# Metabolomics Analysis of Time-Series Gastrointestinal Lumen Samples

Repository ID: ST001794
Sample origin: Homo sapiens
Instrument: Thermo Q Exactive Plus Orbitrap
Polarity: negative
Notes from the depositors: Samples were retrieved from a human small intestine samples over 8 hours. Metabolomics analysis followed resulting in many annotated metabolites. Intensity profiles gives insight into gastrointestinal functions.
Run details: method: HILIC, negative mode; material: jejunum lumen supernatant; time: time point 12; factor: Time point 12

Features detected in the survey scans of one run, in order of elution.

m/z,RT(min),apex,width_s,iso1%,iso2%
61.9868,8.73,1.2e5,5,-,-
296.1614,8.73,1.1e5,3,6,-
146.0575,8.73,1.0e5,4,-,-
203.0193,8.73,1.0e5,5,-,-
331.1614,8.73,8.2e4,3,9,-
318.1299,8.73,8.1e4,2,-,-
135.0475,8.73,7.9e4,13,-,-
291.0204,8.73,1.1e5,4,-,-
100.9320,8.73,2.6e5,2,-,-
460.2038,8.73,8.3e4,3,23,-
285.9890,8.74,1.9e5,5,15,-
369.1026,8.74,1.1e5,3,14,-
218.0795,8.74,2.2e5,5,-,-
357.1769,8.75,3.1e5,4,17,-
75.0072,8.75,1.2e5,6,-,-
395.1559,8.75,1.2e5,3,18,-
294.1087,8.76,4.8e5,3,13,-
337.0767,8.76,3.9e5,3,15,-
437.1664,8.76,3.6e5,3,20,-
396.1399,8.76,1.3e5,3,19,-
444.2086,8.77,1.3e5,4,21,-
275.1046,8.77,1.2e5,3,-,-
272.0856,8.77,8.7e4,2,-,-
280.1357,8.77,8.6e4,2,-,-
163.0598,8.78,2.5e5,32,8,-
242.1137,8.78,1.6e5,3,13,-
234.0776,8.79,5.1e5,3,7,-
247.9812,8.79,4.7e5,4,-,-
237.0606,8.79,3.5e5,3,10,-
116.9269,8.79,3.3e5,4,-,-
244.9623,8.79,3.0e5,3,-,-
75.0295,8.79,2.7e5,3,-,-
330.1297,8.79,2.5e5,5,15,-
74.0232,8.79,1.9e5,3,-,-
231.0588,8.79,1.6e5,3,-,-
147.0284,8.79,8.9e4,14,-,-
304.1504,8.80,4.5e5,3,13,-
237.0965,8.80,3.8e5,3,7,-
106.0463,8.80,1.7e5,4,12,17
449.1690,8.80,1.6e5,4,21,-
379.1001,8.80,1.2e5,4,14,-
61.9868,8.80,1.2e5,11,-,-
446.1878,8.80,1.1e5,3,21,-
295.0927,8.80,1.1e5,2,-,-
216.0978,8.81,1.1e5,3,-,-
446.1504,8.81,1.1e5,5,21,-
165.0114,8.81,9.7e4,5,-,-
531.2029,8.81,8.1e4,3,25,-
254.9807,8.82,5.5e5,2,7,4
175.0402,8.82,3.0e5,5,5,-
172.0213,8.82,1.4e5,5,4,-
332.1456,8.82,1.2e5,4,14,-
494.1879,8.82,1.1e5,3,23,-
390.8692,8.82,1.0e5,58,-,-
377.0845,8.82,4.3e5,7,17,32
346.1609,8.82,1.4e5,3,-,-
331.1613,8.83,4.1e5,3,15,-
288.1192,8.83,3.4e5,4,12,-
267.1454,8.83,2.7e5,3,13,-
387.1874,8.84,2.8e5,3,13,-
75.0072,8.84,1.1e5,2,-,-
199.0324,8.85,1.5e5,2,-,-
114.0181,8.85,1.3e5,4,-,-
473.1612,8.85,1.3e5,2,23,-
271.9734,8.85,1.2e5,2,-,-
273.1197,8.85,1.2e5,2,11,-
132.0480,8.85,1.1e5,3,-,-
113.0341,8.86,2.8e5,4,4,-
492.2297,8.86,2.1e5,3,20,-
107.0859,8.86,1.9e5,1,-,-
460.2036,8.86,1.7e5,3,22,-
624.2624,8.86,9.9e4,2,26,-
317.1244,8.86,9.5e4,4,20,-
575.2306,8.86,8.9e4,3,-,-
133.0651,8.86,1.6e5,1,-,-
303.0992,8.86,7.9e4,5,15,-
258.1815,8.87,1.1e5,3,16,-
345.1121,8.87,8.5e4,4,-,-
216.0978,8.88,6.0e5,3,9,-
491.1796,8.88,5.7e5,3,23,-
131.0525,8.88,4.9e5,3,6,-
107.0859,8.88,3.1e5,2,-,-
130.0463,8.88,3.1e5,3,7,10
323.1302,8.88,2.9e5,3,14,-
493.1925,8.88,2.9e5,3,19,-
488.1608,8.88,1.8e5,3,20,13
132.0589,8.88,1.5e5,3,-,-
196.9749,8.88,1.3e5,7,-,-
133.0127,8.88,1.2e5,19,-,-
191.0184,8.89,5.5e5,5,9,-
131.0523,8.89,5.1e5,2,6,-
321.1176,8.89,3.2e5,3,19,-
128.0338,8.89,3.0e5,4,15,-
102.0545,8.89,2.6e5,3,-,-
318.0988,8.89,2.2e5,3,16,-
302.1348,8.89,1.7e5,9,-,-
320.1113,8.89,1.4e5,3,-,-
503.1586,8.89,1.3e5,3,41,-
519.2405,8.89,1.2e5,3,26,-
292.0045,8.89,1.2e5,4,18,-
343.0995,8.89,8.8e4,4,-,-
289.9919,8.90,2.3e5,4,11,-
323.0974,8.90,1.4e5,4,-,-
286.9730,8.90,1.0e5,3,-,-
107.0526,8.92,9.9e4,7,-,-
502.2142,8.92,9.8e4,4,25,-
416.1776,8.93,1.4e5,3,22,-
354.1296,8.93,1.1e5,3,-,-
547.2357,8.94,4.1e5,3,26,-
145.0604,8.94,2.4e5,3,6,-
132.8663,8.94,2.0e5,4,-,-
131.0810,8.94,1.6e5,2,-,-
269.9941,8.94,1.2e5,3,12,-
243.0589,8.94,1.1e5,3,10,-
174.0870,8.95,3.0e5,3,6,-
267.1454,8.95,1.3e5,3,19,-
116.9270,8.96,2.7e5,10,-,-
61.9868,8.96,1.3e5,6,-,-
149.0441,8.96,3.8e5,12,-,-
290.1349,8.96,2.4e5,3,14,-
214.0474,8.97,2.2e5,2,-,-
481.2404,8.97,7.7e4,3,24,-
487.1016,8.98,1.4e5,2,21,-
105.0178,8.98,9.1e4,7,-,-
75.0072,8.99,1.1e5,11,-,-
307.0663,8.99,1.0e5,3,18,-
133.0127,8.99,1.0e5,8,-,-
544.1982,8.99,8.6e4,3,24,-
112.9840,9.00,5.9e5,11,-,-
318.1296,9.01,2.1e5,4,14,-
246.1086,9.01,1.8e5,3,10,-
624.1921,9.01,9.6e4,3,33,-
401.1665,9.02,1.8e5,4,18,-
553.2727,9.02,1.1e5,3,29,-
116.9270,9.02,2.2e5,2,-,-
341.1078,9.03,6.2e5,6,14,3
221.0655,9.04,9.1e4,4,12,-
305.0636,9.04,8.3e4,3,11,20
89.0228,9.05,3.3e5,2,-,-
508.2033,9.05,1.5e5,3,25,6
361.0897,9.05,2.6e5,3,13,27
371.1183,9.05,2.5e5,3,17,4
325.1130,9.05,1.6e5,3,15,-
101.0229,9.05,1.2e5,2,-,-
161.0441,9.06,5.8e5,7,6,-
455.1007,9.06,3.4e5,6,14,-
404.1775,9.06,2.5e5,2,18,-
132.8663,9.06,2.1e5,10,-,-
404.1034,9.06,1.5e5,7,16,-
345.1405,9.06,1.4e5,4,13,-
101.0228,9.06,1.4e5,1,-,-
370.1721,9.06,8.3e4,3,14,-
105.0177,9.07,1.1e5,2,-,-
453.2091,9.07,8.8e4,2,18,-
105.0178,9.08,1.2e5,3,-,-
517.1874,9.08,2.2e5,2,22,6
149.0632,9.09,1.8e5,2,-,-
61.9868,9.09,1.1e5,25,-,-
332.1454,9.10,2.4e5,3,15,-
496.2038,9.10,1.7e5,3,21,-
273.1197,9.11,5.7e5,2,12,-
149.0632,9.11,1.8e5,3,-,-
584.3404,9.11,1.1e5,3,34,-
115.9191,9.11,9.6e4,3,-,-
274.1037,9.11,9.2e4,8,10,-
290.1350,9.11,8.6e4,2,11,-
131.0447,9.12,3.7e5,4,5,-
116.9270,9.12,2.3e5,2,-,-
317.0538,9.14,1.2e5,2,12,-
247.0926,9.14,5.2e5,3,10,-
232.0929,9.14,3.0e5,3,9,-
221.0590,9.14,1.2e5,3,9,-
149.0441,9.15,3.9e5,14,-,-
145.0604,9.15,1.8e5,3,6,-
333.1405,9.15,9.4e4,3,12,-
116.9270,9.15,2.2e5,2,-,-
243.0589,9.15,1.6e5,3,10,-
315.9994,9.15,8.8e4,3,12,-
75.0072,9.16,1.1e5,9,-,-
276.1192,9.16,1.5e5,4,-,-
259.0121,9.16,1.2e5,2,-,-
115.9192,9.16,9.7e4,28,-,-
216.0978,9.17,5.3e5,3,10,-
246.1086,9.17,4.4e5,3,11,-
290.0696,9.18,2.9e5,3,14,5
335.0588,9.18,1.2e5,3,13,-
258.1815,9.19,9.7e4,3,17,-
331.1250,9.21,2.5e5,2,14,-
116.9270,9.21,2.2e5,3,-,-
75.0072,9.21,1.2e5,7,-,-
89.0229,9.21,2.9e5,11,-,-
105.0178,9.21,1.0e5,5,-,-
202.0821,9.23,4.4e5,3,8,-
233.0768,9.23,3.7e5,3,9,-
222.0431,9.24,2.1e5,4,-,-
273.0697,9.24,8.4e4,3,10,-
132.8663,9.24,1.9e5,5,-,-
116.9270,9.26,1.9e5,2,-,-
113.0228,9.26,1.0e5,2,-,-
185.0555,9.26,3.5e5,4,-,-
89.0228,9.26,3.0e5,2,-,-
161.0553,9.26,1.5e5,3,-,-
131.0334,9.26,9.3e4,3,-,-
225.0483,9.26,8.5e4,3,-,-
304.1142,9.26,1.2e5,5,-,-
533.2718,9.26,8.0e4,3,29,-
268.0854,9.27,1.3e5,3,11,-
276.1194,9.27,7.7e4,3,-,-
89.0229,9.28,3.1e5,1,-,-
345.1408,9.28,2.1e5,3,14,-
354.1776,9.28,8.2e4,3,19,-
466.1603,9.28,1.1e5,2,22,-
246.1089,9.29,3.9e5,2,12,-
131.0448,9.29,1.7e5,3,5,-
229.0435,9.29,9.2e4,2,-,-
303.1304,9.29,2.4e5,3,13,-
725.3112,9.29,7.9e4,3,39,-
132.8664,9.30,1.8e5,2,-,-
131.0336,9.30,1.4e5,4,7,-
100.9322,9.31,1.7e5,3,-,-
274.1040,9.31,2.4e5,3,11,-
113.0232,9.31,1.6e5,3,-,-
503.1606,9.31,1.5e5,4,21,3
202.0823,9.32,5.6e5,2,9,-
697.2041,9.32,2.9e5,3,22,10
617.1542,9.32,1.2e5,3,26,8
639.2178,9.33,8.7e4,3,20,10
133.0128,9.34,1.4e5,2,-,-
361.1360,9.34,7.9e4,4,15,-
188.0666,9.34,1.1e5,3,-,-
237.0262,9.34,8.7e4,6,-,-
189.0506,9.35,2.4e5,3,7,-
289.1148,9.36,9.4e4,3,10,-
89.0229,9.36,3.3e5,9,4,-
91.0578,9.36,1.7e5,2,-,-
75.0073,9.36,1.4e5,5,-,-
387.1138,9.37,1.6e5,2,17,-
203.0188,9.37,1.4e5,3,-,-
341.1082,9.37,1.4e5,3,14,-
377.0849,9.37,1.0e5,2,12,35
116.0239,9.37,8.3e4,61,-,-
149.0442,9.37,3.3e5,5,-,-
261.0223,9.37,2.6e5,6,-,-
113.0230,9.37,2.4e5,4,-,-
131.0336,9.37,2.3e5,8,-,-
175.0236,9.37,2.2e5,18,-,-
132.0288,9.37,2.1e5,2,-,-
134.0414,9.37,2.0e5,2,-,-
132.8665,9.37,2.0e5,4,-,-
116.9271,9.37,1.9e5,17,-,-
133.0128,9.37,1.7e5,2,6,-
547.1298,9.37,1.4e5,12,25,6
387.0774,9.37,1.2e5,5,13,-
373.0980,9.37,1.2e5,9,-,-
409.0593,9.37,1.2e5,5,16,-
351.0730,9.37,1.1e5,5,-,-
101.0230,9.37,1.0e5,8,-,-
103.0022,9.37,8.7e4,17,-,-
85.0280,9.37,7.9e4,19,-,-
446.1885,9.38,5.7e5,2,18,3
503.2101,9.38,2.5e5,2,23,-
132.0288,9.38,2.3e5,3,-,-
562.2470,9.38,9.6e4,2,30,-
152.0010,9.39,9.2e4,3,-,-
75.0073,9.40,1.2e5,2,-,-
332.1093,9.40,1.2e5,6,15,-
275.9763,9.40,8.9e4,13,-,-
161.0555,9.40,3.3e5,1,-,-
91.0577,9.40,2.2e5,2,-,-
259.1042,9.40,1.2e5,2,10,-
461.1506,9.40,1.0e5,2,21,-
134.0414,9.41,2.6e5,5,-,-
133.0128,9.41,1.5e5,2,-,-
202.0823,9.41,2.3e5,3,7,-
519.2048,9.41,8.4e4,3,22,-
132.8665,9.43,1.8e5,3,-,-
75.0073,9.43,1.4e5,3,-,-
262.1039,9.43,1.1e5,5,10,-
388.1467,9.43,9.4e4,3,18,-
303.1304,9.44,5.1e5,3,11,-
135.0285,9.44,2.8e5,5,5,-
503.1609,9.44,2.6e5,3,26,-
539.1378,9.44,1.8e5,3,20,30
639.2177,9.44,1.5e5,3,27,-
617.1540,9.44,7.6e4,3,21,-
191.0186,9.44,5.9e5,18,-,-
273.1200,9.44,2.8e5,3,9,-
133.0128,9.44,1.7e5,5,4,-
697.2041,9.44,1.6e5,3,31,9
177.0392,9.44,1.3e5,22,-,-
533.1504,9.44,9.5e4,17,-,-
304.1144,9.45,2.8e5,3,11,-
261.0722,9.45,2.4e5,4,10,-
308.1611,9.45,7.9e4,3,14,-
387.1137,9.46,1.3e5,2,13,-
341.1081,9.46,1.0e5,3,16,-
319.1251,9.47,1.5e5,4,13,-
546.2154,9.48,1.2e5,3,19,-
274.1038,9.48,3.9e5,2,12,-
131.0335,9.49,1.4e5,3,-,-
132.0287,9.49,3.1e5,7,5,-
91.0577,9.49,2.3e5,5,-,-
132.8663,9.49,1.7e5,2,-,-
293.0867,9.49,1.0e5,6,14,-
203.0353,9.50,8.4e4,12,-,-
225.0174,9.50,7.8e4,5,-,-
233.0768,9.50,5.2e5,3,10,-
317.1090,9.50,1.2e5,3,14,-
100.9320,9.51,1.3e5,9,-,-
316.1140,9.51,9.9e4,4,-,-
334.1247,9.51,8.5e4,3,22,-
134.0413,9.52,2.4e5,6,-,-
289.1145,9.52,1.7e5,3,8,-
246.0722,9.52,1.5e5,3,11,-
133.0127,9.52,1.3e5,2,-,-
154.0607,9.53,1.6e5,2,-,-
215.0662,9.53,1.4e5,3,9,-
335.0739,9.54,1.2e5,2,11,-
259.1039,9.54,2.9e5,2,9,-
420.1725,9.54,2.2e5,3,16,-
290.0985,9.56,2.1e5,3,12,-
292.1142,9.56,1.6e5,3,10,-
722.2465,9.56,8.0e4,2,26,-
617.1534,9.56,1.1e5,2,22,-
334.1246,9.56,7.9e4,3,-,-
503.1605,9.57,4.8e5,2,20,6
639.2175,9.57,2.5e5,3,29,9
697.2031,9.57,2.0e5,2,23,9
404.1774,9.57,1.5e5,2,15,-
683.2239,9.57,1.2e5,2,25,-
695.2239,9.57,9.0e4,2,28,-
61.0187,9.57,8.0e4,2,-,-
135.0284,9.58,4.0e5,5,-,-
261.0720,9.58,1.5e5,4,13,-
658.2302,9.58,1.0e5,3,32,-
663.2616,9.58,7.5e4,3,24,-
677.2722,9.58,1.4e5,3,28,-
411.1985,9.58,1.1e5,3,22,-
91.0576,9.59,1.9e5,2,-,-
171.0398,9.59,1.1e5,4,-,-
255.1090,9.60,4.4e5,3,12,-
179.1407,9.60,2.2e5,3,-,-
156.0763,9.60,1.4e5,3,17,-
138.1250,9.60,1.3e5,3,-,-
347.2150,9.60,3.3e5,3,12,13
132.0287,9.60,3.1e5,3,-,-
134.0412,9.60,2.6e5,4,-,-
174.1000,9.60,2.2e5,3,7,24
521.3262,9.60,2.1e5,2,24,17
260.0880,9.60,2.0e5,3,11,-
113.0228,9.60,1.8e5,9,-,-
369.1968,9.60,1.7e5,3,12,17
316.1251,9.60,1.3e5,2,15,-
567.3316,9.60,1.1e5,2,27,-
444.2450,9.60,9.4e4,3,-,-
276.0828,9.60,8.9e4,4,-,-
354.2591,9.60,7.9e4,3,-,-
289.1145,9.60,7.6e4,4,-,-
135.0284,9.61,6.3e5,3,-,-
241.0909,9.61,3.0e5,6,-,-
91.0577,9.62,2.2e5,2,3,-
131.0811,9.65,2.7e5,3,-,-
153.1470,9.66,5.3e5,2,7,-
248.0879,9.67,5.4e5,2,8,-
319.1249,9.67,5.4e5,2,14,-
112.9840,9.67,4.5e5,5,-,-
149.0440,9.67,4.4e5,11,6,-
132.0287,9.67,3.7e5,5,5,-
89.0229,9.67,3.5e5,20,-,-
332.0308,9.67,3.4e5,3,12,-
211.0825,9.67,2.9e5,3,16,79
158.0858,9.67,2.8e5,7,-,-
91.0577,9.67,2.8e5,4,-,-
134.0412,9.67,2.7e5,4,-,-
100.9321,9.67,1.2e5,14,-,-
409.1210,9.67,1.2e5,3,21,-
249.0607,9.67,1.0e5,13,-,-
101.0229,9.67,1.0e5,40,-,-
87.0072,9.67,9.3e4,47,-,-
209.0655,9.67,7.6e4,11,-,-
75.0072,9.67,1.4e5,7,-,-
133.0491,9.67,1.3e5,10,-,-
96.9681,9.67,1.1e5,29,-,-
105.0178,9.67,8.5e4,7,-,-
61.9868,9.67,8.3e4,25,-,-
261.0221,9.67,8.1e4,10,-,-
376.1463,9.68,2.4e5,2,13,-
393.1617,9.68,1.9e5,2,18,8
334.1247,9.68,1.6e5,3,17,-
347.1197,9.69,2.9e5,3,15,-
406.1567,9.69,2.8e5,2,19,-
165.0390,9.70,4.8e5,15,-,-
133.0127,9.70,1.4e5,15,-,-
377.1303,9.70,1.3e5,3,13,-
320.1089,9.71,4.3e5,3,13,-
133.0936,9.71,1.5e5,1,-,-
260.0880,9.71,1.4e5,3,-,-
91.0578,9.71,1.8e5,4,4,-
133.0936,9.72,2.3e5,2,5,-
524.2209,9.72,1.9e5,3,21,3
